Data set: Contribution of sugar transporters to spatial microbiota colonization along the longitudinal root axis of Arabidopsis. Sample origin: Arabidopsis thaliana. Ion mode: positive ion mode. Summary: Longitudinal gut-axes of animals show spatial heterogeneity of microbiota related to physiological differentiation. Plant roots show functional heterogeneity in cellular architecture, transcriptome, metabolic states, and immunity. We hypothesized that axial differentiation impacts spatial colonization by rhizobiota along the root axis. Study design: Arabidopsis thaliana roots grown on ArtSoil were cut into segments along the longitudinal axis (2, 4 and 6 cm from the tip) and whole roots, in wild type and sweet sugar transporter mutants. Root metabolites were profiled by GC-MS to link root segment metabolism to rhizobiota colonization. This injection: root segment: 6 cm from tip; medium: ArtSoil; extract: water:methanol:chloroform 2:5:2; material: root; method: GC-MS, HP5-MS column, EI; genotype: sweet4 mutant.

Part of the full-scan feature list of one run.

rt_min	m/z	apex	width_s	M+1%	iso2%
23.92	274.2	5.1e3	2	-	-
23.92	178.1	3.5e3	3	-	-
23.92	367.3	3.3e3	2	-	-
23.92	176.1	3.2e3	3	-	-
23.92	315.1	2.5e3	4	-	-
23.92	353.3	2.5e3	2	-	-
23.93	484.4	2.8e3	2	-	-
23.93	342.1	2.8e3	4	-	-
23.99	109.1	1.9e3	9	-	-
24.11	96.9	3.5e3	25	-	-
24.11	125.0	1.6e3	16	-	-
24.29	206.1	1.4e3	2	-	-
24.29	299.0	1.5e3	13	-	-
24.30	315.0	1.8e3	14	-	-
24.35	222.0	2.1e3	6	-	-
24.35	221.1	6.9e3	9	-	-
24.36	356.0	2.2e3	10	-	-
24.36	369.1	1.3e3	5	-	-
24.36	295.1	2.5e3	6	-	-
24.39	429.1	3.5e3	10	-	-
24.39	430.1	1.7e3	10	-	-
24.50	156.0	1.8e3	26	-	-
24.63	156.0	1.9e3	12	-	-
24.65	403.0	1.4e3	10	-	-
24.66	205.0	2.7e3	5	-	-
24.66	150.0	1.6e3	35	-	-
24.66	431.1	3.3e3	3	34	19
24.66	505.1	1.5e3	2	39	-
24.67	295.1	6.3e3	3	33	22
24.67	503.2	4.2e3	3	47	-
24.67	204.1	3.4e3	9	-	-
24.67	169.0	1.6e3	3	-	-
24.67	145.0	1.6e3	4	-	-
24.67	361.2	6.3e3	3	35	21
24.67	369.1	2.9e3	3	-	-
24.67	400.9	2.1e3	3	37	-
24.67	271.0	1.7e3	4	31	-
24.67	429.1	1.0e4	3	44	-
24.68	415.0	2.1e3	4	-	-
24.74	157.9	1.3e3	24	-	-
24.77	156.0	2.0e3	3	-	-
24.94	179.0	4.2e3	3	22	-
24.94	85.1	3.0e3	6	-	-
24.94	237.0	1.6e3	3	-	-
24.94	236.1	4.6e3	3	-	-
24.94	219.1	4.1e3	3	24	-
24.94	113.0	1.3e3	7	-	-
24.94	488.3	2.1e3	3	34	18
24.95	71.1	3.6e3	4	-	-
24.95	238.0	2.2e3	3	-	-
24.95	99.0	1.4e3	6	-	-
24.97	97.0	3.4e3	58	-	-
25.43	109.0	1.3e3	22	-	-
25.44	156.0	2.1e3	43	-	-
25.45	129.0	5.9e3	8	-	-
25.45	145.0	1.8e3	7	-	-
25.46	385.3	1.7e3	6	-	-
25.48	313.1	1.6e3	9	-	-
25.68	183.1	1.4e3	6	-	-
25.70	96.9	3.1e3	59	-	-
25.72	156.9	1.3e3	11	-	-
25.81	156.1	1.6e3	1	-	-
25.82	431.1	2.2e3	4	-	-
25.83	355.1	1.1e4	4	39	26
25.83	295.1	4.4e3	4	-	-
25.83	400.9	1.4e3	4	-	-
25.83	429.1	7.2e3	4	47	-
25.84	503.1	2.5e3	4	49	-
25.84	296.0	1.3e3	4	-	-
25.84	369.1	2.2e3	4	-	-
25.84	415.0	1.8e3	4	-	-
25.86	82.0	1.4e3	5	-	-
25.93	316.2	5.9e3	3	-	-
25.94	175.1	3.1e3	6	-	-
26.04	157.9	1.3e3	30	-	-
26.17	156.0	1.8e3	32	-	-
26.30	156.1	1.6e3	3	-	-
26.55	156.0	2.0e3	17	-	-
26.55	219.0	2.0e3	3	25	-
26.68	183.1	2.1e3	3	-	-
